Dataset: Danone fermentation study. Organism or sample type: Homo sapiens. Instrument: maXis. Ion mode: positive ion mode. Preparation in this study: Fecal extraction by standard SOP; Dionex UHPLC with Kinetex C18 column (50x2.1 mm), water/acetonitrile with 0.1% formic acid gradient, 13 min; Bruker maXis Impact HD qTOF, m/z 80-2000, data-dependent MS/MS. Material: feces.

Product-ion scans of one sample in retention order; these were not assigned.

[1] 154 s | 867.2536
156.0114 (16%)  233.1212 (7%)  249.1116 (31%)  267.1212 (9%)  285.0206 (100%)  286.0209 (14%)  287.0172 (27%)  288.0211 (4%)  602.2116 (6%)  605.2213 (14%)

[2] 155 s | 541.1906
181.0472 (23%)  252.0981 (9%)  329.0883 (17%)  337.1082 (31%)  338.1060 (10%)  366.1321 (10%)  479.1863 (10%)  538.2726 (10%)  539.2637 (12%)  541.1927 (100%)

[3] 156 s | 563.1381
188.0736 (18%)  265.0182 (18%)  323.1501 (16%)  337.1045 (83%)  338.0941 (18%)  361.2830 (13%)  365.1358 (15%)  443.0732 (13%)  544.3083 (13%)  563.1401 (100%)

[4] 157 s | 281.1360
125.0934 (3%)  133.1027 (4%)  139.0374 (7%)  151.0406 (3%)  165.0885 (3%)  223.1604 (3%)  237.1291 (4%)  264.1580 (3%)  265.1385 (3%)  281.1363 (100%)

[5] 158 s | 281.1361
122.1057 (8%)  139.0378 (10%)  169.0709 (12%)  201.1039 (10%)  209.1376 (8%)  218.0724 (9%)  234.1393 (8%)  246.0128 (8%)  264.1530 (8%)  281.1346 (100%)

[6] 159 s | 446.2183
123.0430 (4%)  145.0283 (12%)  177.0542 (11%)  206.0575 (4%)  221.0805 (100%)  222.0853 (17%)  387.1465 (23%)  388.1535 (6%)  446.2179 (49%)

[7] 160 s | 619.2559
209.0906 (6%)  237.1084 (5%)  249.1495 (5%)  307.1235 (6%)  307.1497 (21%)  323.1472 (6%)  336.0848 (7%)  337.1082 (10%)  349.1084 (9%)  619.2609 (100%)

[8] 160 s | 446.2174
123.0454 (7%)  145.0298 (9%)  177.0554 (20%)  221.0811 (100%)  222.0822 (10%)  223.0828 (5%)  341.1458 (4%)  387.1431 (25%)  388.1500 (7%)  446.2187 (42%)

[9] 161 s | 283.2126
112.0871 (72%)  113.0901 (5%)  123.0391 (5%)  151.9917 (2%)  184.1084 (2%)  265.1378 (3%)  283.2130 (100%)

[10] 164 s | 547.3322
89.0604 (46%)  133.0837 (89%)  177.1094 (67%)  181.0486 (12%)  221.1394 (22%)  233.0785 (13%)  249.1134 (13%)  337.1076 (44%)  545.2093 (17%)  547.3397 (100%)

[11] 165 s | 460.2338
137.0600 (9%)  189.0587 (6%)  215.0715 (6%)  233.0835 (6%)  246.0910 (5%)  247.0959 (8%)  383.1474 (11%)  401.1584 (100%)  402.1629 (18%)  460.2326 (73%)

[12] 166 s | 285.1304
84.0804 (11%)  99.0441 (14%)  112.0860 (20%)  112.9465 (13%)  151.0432 (11%)  207.1368 (14%)  277.0949 (17%)  283.1409 (11%)  283.2118 (11%)  285.1316 (100%)

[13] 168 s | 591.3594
89.0590 (88%)  90.0612 (17%)  131.0751 (15%)  133.0847 (86%)  177.1109 (37%)  221.1388 (37%)  265.1613 (17%)  309.1892 (16%)  353.2214 (16%)  591.3626 (100%)

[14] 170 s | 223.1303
119.0374 (7%)  119.0869 (5%)  127.1071 (6%)  142.0662 (7%)  158.1026 (5%)  179.0682 (6%)  190.0217 (8%)  199.0531 (8%)  215.0193 (6%)  223.1288 (100%)

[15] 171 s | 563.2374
209.0481 (9%)  227.0582 (18%)  245.0697 (44%)  247.0877 (9%)  263.0794 (31%)  301.0977 (32%)  302.1012 (9%)  319.1068 (61%)  320.1086 (15%)  563.2360 (100%)

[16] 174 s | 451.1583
137.0598 (5%)  161.1287 (4%)  221.1285 (4%)  307.1154 (4%)  328.0569 (5%)  359.1135 (4%)  365.0420 (5%)  415.1097 (4%)  449.1555 (8%)  451.1573 (100%)

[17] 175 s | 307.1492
136.0750 (5%)  149.0032 (4%)  167.0545 (4%)  215.1236 (4%)  217.0561 (4%)  231.0390 (5%)  245.0930 (4%)  290.1764 (4%)  305.1374 (14%)  307.1511 (100%)

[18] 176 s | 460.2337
137.0597 (17%)  145.0302 (4%)  177.0561 (20%)  178.0552 (5%)  221.0806 (100%)  222.0826 (17%)  265.1396 (9%)  401.1624 (23%)  402.1550 (5%)  460.2326 (54%)

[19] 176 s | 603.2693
209.0481 (6%)  227.0594 (16%)  245.0695 (38%)  246.0728 (4%)  263.0801 (49%)  264.0814 (4%)  415.1639 (100%)  416.1674 (19%)  417.1685 (4%)  433.1725 (6%)

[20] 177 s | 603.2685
209.0472 (5%)  227.0585 (15%)  245.0694 (35%)  263.0798 (38%)  264.0814 (4%)  415.1641 (100%)  416.1682 (21%)  417.1676 (4%)  433.1735 (5%)

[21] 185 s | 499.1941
149.0628 (14%)  181.0494 (12%)  286.1213 (11%)  375.1694 (11%)  376.1762 (13%)  421.7990 (14%)  497.1693 (12%)  497.2350 (11%)  497.2633 (12%)  499.1968 (100%)

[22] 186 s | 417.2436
89.0587 (23%)  133.0845 (26%)  144.0798 (9%)  149.0596 (100%)  166.0904 (16%)  177.1095 (12%)  188.1044 (11%)  211.0960 (46%)  233.0788 (59%)  357.1387 (9%)

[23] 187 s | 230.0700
105.0332 (79%)  106.0373 (9%)  149.0595 (20%)  150.0631 (21%)  163.0289 (7%)  179.0007 (21%)  181.0381 (9%)  197.0126 (41%)  215.0226 (54%)  230.0693 (100%)

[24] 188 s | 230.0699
105.0335 (64%)  149.0608 (18%)  150.0630 (14%)  160.9901 (6%)  163.0277 (6%)  179.0030 (13%)  181.0383 (7%)  197.0127 (28%)  215.0218 (42%)  230.0696 (100%)

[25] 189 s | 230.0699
105.0334 (100%)  149.0609 (30%)  150.0608 (56%)  160.9900 (12%)  163.0267 (23%)  186.0941 (15%)  197.0121 (52%)  212.0942 (14%)  215.0234 (45%)  230.0694 (89%)

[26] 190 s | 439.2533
89.0599 (24%)  133.0872 (13%)  144.0777 (13%)  166.0877 (10%)  175.0979 (6%)  188.1008 (6%)  232.1287 (6%)  233.0783 (100%)  437.2473 (10%)  439.2513 (8%)

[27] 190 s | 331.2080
148.1250 (2%)  149.0604 (28%)  150.0639 (3%)  191.0330 (4%)  194.0686 (3%)  218.1180 (4%)  230.0741 (7%)  293.1784 (2%)  329.1891 (6%)  331.2093 (100%)

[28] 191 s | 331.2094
105.0338 (4%)  149.0601 (64%)  170.9611 (3%)  253.1407 (4%)  285.0648 (7%)  301.0942 (7%)  301.1181 (7%)  329.1616 (4%)  329.1980 (12%)  331.2089 (100%)

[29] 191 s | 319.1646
148.0755 (66%)  166.0860 (100%)  167.0909 (9%)  176.0703 (11%)  194.0811 (75%)  273.1584 (34%)  291.1700 (27%)  301.1552 (58%)  302.1589 (11%)  319.1622 (52%)

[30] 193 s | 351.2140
263.1115 (3%)  293.1398 (6%)  313.2549 (5%)  317.2246 (3%)  333.2010 (9%)  334.1980 (4%)  335.2330 (9%)  349.1605 (8%)  349.1897 (6%)  351.2139 (100%)

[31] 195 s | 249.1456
78.0551 (4%)  80.9394 (4%)  111.0802 (4%)  112.0715 (4%)  138.0466 (4%)  173.0505 (4%)  191.0182 (4%)  202.1097 (4%)  225.1531 (4%)  249.1452 (100%)

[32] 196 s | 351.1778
105.0363 (10%)  125.0932 (8%)  209.0691 (13%)  235.0924 (70%)  277.1080 (13%)  293.1341 (34%)  307.1464 (11%)  349.1664 (19%)  349.1978 (8%)  351.1793 (100%)

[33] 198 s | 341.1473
105.0333 (15%)  135.1152 (9%)  163.0755 (100%)  199.0983 (11%)  217.0639 (7%)  321.1300 (8%)  324.1621 (8%)  339.1156 (31%)  339.2415 (7%)  341.1519 (58%)

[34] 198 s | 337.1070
123.0867 (1%)  170.0709 (1%)  173.0884 (1%)  178.0638 (1%)  178.9981 (1%)  187.0637 (1%)  285.1186 (1%)  335.1097 (1%)  335.1826 (15%)  337.1043 (100%)

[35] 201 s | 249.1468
124.0772 (6%)  129.0629 (7%)  162.0702 (9%)  175.0193 (7%)  196.1155 (6%)  199.0465 (7%)  203.0195 (6%)  216.0515 (7%)  234.0723 (11%)  249.1465 (100%)

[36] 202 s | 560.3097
89.0592 (7%)  133.0852 (6%)  210.1163 (8%)  221.1364 (6%)  337.1051 (16%)  549.3149 (12%)  557.3043 (12%)  557.8174 (10%)  558.3268 (7%)  560.3111 (100%)

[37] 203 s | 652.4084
135.0837 (3%)  273.2185 (9%)  337.1042 (100%)  338.1062 (19%)  339.1133 (4%)  412.3218 (11%)  443.3218 (7%)  472.3432 (11%)  473.3430 (4%)

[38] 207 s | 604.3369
107.0481 (9%)  133.0730 (11%)  166.0861 (10%)  177.1105 (11%)  327.1194 (8%)  337.0986 (9%)  593.3453 (8%)  602.2922 (11%)  602.3553 (12%)  604.3382 (100%)

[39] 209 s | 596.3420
285.1599 (16%)  343.1651 (58%)  344.1714 (100%)  345.1749 (37%)  346.1767 (6%)  468.2482 (13%)  469.2555 (12%)  470.2633 (9%)  593.3311 (93%)  594.3348 (36%)

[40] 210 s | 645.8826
116.0712 (25%)  133.0861 (39%)  149.0629 (36%)  177.1031 (37%)  180.0985 (28%)  213.1387 (28%)  337.1040 (100%)  338.1074 (32%)  468.1954 (32%)  637.3759 (49%)

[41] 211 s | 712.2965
175.0385 (8%)  207.0646 (25%)  251.0916 (100%)  253.0962 (11%)  271.0983 (8%)  325.1146 (9%)  375.1661 (8%)  395.2132 (8%)  640.0759 (9%)  712.2941 (28%)

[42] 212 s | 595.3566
285.1591 (11%)  343.1650 (85%)  344.1707 (100%)  345.1770 (27%)  467.2376 (6%)  468.2447 (9%)  469.2549 (11%)  470.2641 (15%)  592.3205 (49%)  593.3313 (64%)

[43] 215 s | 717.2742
166.0624 (8%)  181.0516 (8%)  303.1679 (8%)  357.1067 (9%)  375.1841 (8%)  713.4351 (8%)  714.4080 (20%)  714.9048 (30%)  715.3995 (13%)  717.2733 (100%)

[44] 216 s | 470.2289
166.0550 (6%)  213.1016 (5%)  213.1413 (9%)  225.0776 (5%)  247.0816 (4%)  299.1367 (5%)  345.1436 (100%)  346.1454 (18%)  467.2633 (6%)  470.2287 (29%)

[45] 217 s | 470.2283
107.0474 (12%)  223.0791 (11%)  225.0765 (16%)  345.1464 (100%)  346.1455 (36%)  413.1599 (11%)  453.3121 (15%)  467.2598 (12%)  468.2213 (13%)  470.2307 (79%)

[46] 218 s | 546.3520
140.0646 (6%)  247.1375 (6%)  337.1043 (100%)  337.1626 (7%)  337.2010 (7%)  338.1093 (35%)  421.2302 (11%)  511.3408 (11%)  543.2050 (8%)  546.3508 (18%)

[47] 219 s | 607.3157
180.0984 (14%)  301.1561 (100%)  302.1553 (27%)  303.1617 (22%)  315.1362 (19%)  317.1493 (47%)  337.1029 (21%)  365.1345 (13%)  605.2848 (19%)  607.3086 (65%)

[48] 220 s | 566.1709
137.0595 (45%)  213.0546 (24%)  262.0632 (23%)  277.0872 (45%)  305.0777 (39%)  323.0933 (23%)  337.1081 (100%)  435.0716 (50%)  436.0776 (23%)  563.3471 (25%)

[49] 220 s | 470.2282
125.0578 (8%)  131.0005 (8%)  167.1090 (8%)  345.1428 (100%)  346.1477 (27%)  423.2865 (8%)  450.2584 (11%)  467.2047 (10%)  467.2568 (43%)  468.2596 (15%)

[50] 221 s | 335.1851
105.0687 (2%)  123.0462 (2%)  139.0809 (2%)  176.0452 (2%)  199.1489 (2%)  263.0950 (2%)  265.2509 (2%)  295.1859 (2%)  333.1656 (2%)  335.1832 (100%)

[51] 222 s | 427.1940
123.1189 (16%)  135.1226 (14%)  139.0730 (15%)  149.0976 (24%)  223.0914 (18%)  300.1897 (14%)  407.2472 (17%)  425.1988 (22%)  425.2461 (33%)  427.1972 (100%)

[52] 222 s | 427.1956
95.0558 (5%)  154.0158 (5%)  161.0950 (6%)  209.0782 (11%)  294.0991 (7%)  301.1875 (11%)  377.1333 (8%)  419.1535 (6%)  425.2129 (65%)  427.1949 (100%)

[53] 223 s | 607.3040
164.0666 (12%)  180.1025 (100%)  290.1075 (12%)  301.1542 (50%)  303.1698 (80%)  317.1500 (21%)  337.1072 (21%)  482.2272 (26%)  605.2081 (19%)  605.3329 (14%)

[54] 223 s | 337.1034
123.0470 (1%)  143.0948 (1%)  149.0951 (1%)  167.0685 (1%)  321.1685 (1%)  335.1838 (10%)  335.2259 (1%)  337.1045 (100%)

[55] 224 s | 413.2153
143.1077 (7%)  149.0948 (10%)  175.0910 (7%)  195.0211 (9%)  245.1403 (7%)  290.1040 (9%)  300.1341 (8%)  411.1604 (34%)  411.2638 (13%)  413.2161 (100%)

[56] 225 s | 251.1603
99.0814 (7%)  109.0692 (11%)  117.9593 (6%)  121.0653 (5%)  122.1045 (5%)  195.1006 (6%)  210.9772 (6%)  217.1465 (9%)  233.8407 (8%)  251.1632 (100%)

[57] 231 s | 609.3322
124.0738 (8%)  164.0701 (9%)  180.1033 (100%)  182.0828 (10%)  303.1713 (44%)  304.1735 (13%)  305.1866 (8%)  484.2470 (22%)  485.2548 (8%)  609.3259 (22%)

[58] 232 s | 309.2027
97.1009 (6%)  127.0800 (8%)  181.0867 (6%)  205.0933 (6%)  245.1936 (9%)  288.1139 (7%)  291.1939 (11%)  307.1437 (9%)  307.1904 (11%)  309.2032 (100%)

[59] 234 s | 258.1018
105.0331 (41%)  130.0684 (17%)  163.0757 (56%)  164.0795 (85%)  165.0785 (23%)  179.0016 (16%)  197.0118 (23%)  209.0736 (17%)  215.0267 (17%)  258.1019 (100%)

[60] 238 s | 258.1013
105.0340 (23%)  118.0934 (14%)  163.0749 (58%)  164.0778 (30%)  179.0033 (36%)  197.0127 (39%)  197.0822 (22%)  206.0874 (18%)  215.0242 (65%)  258.1023 (100%)
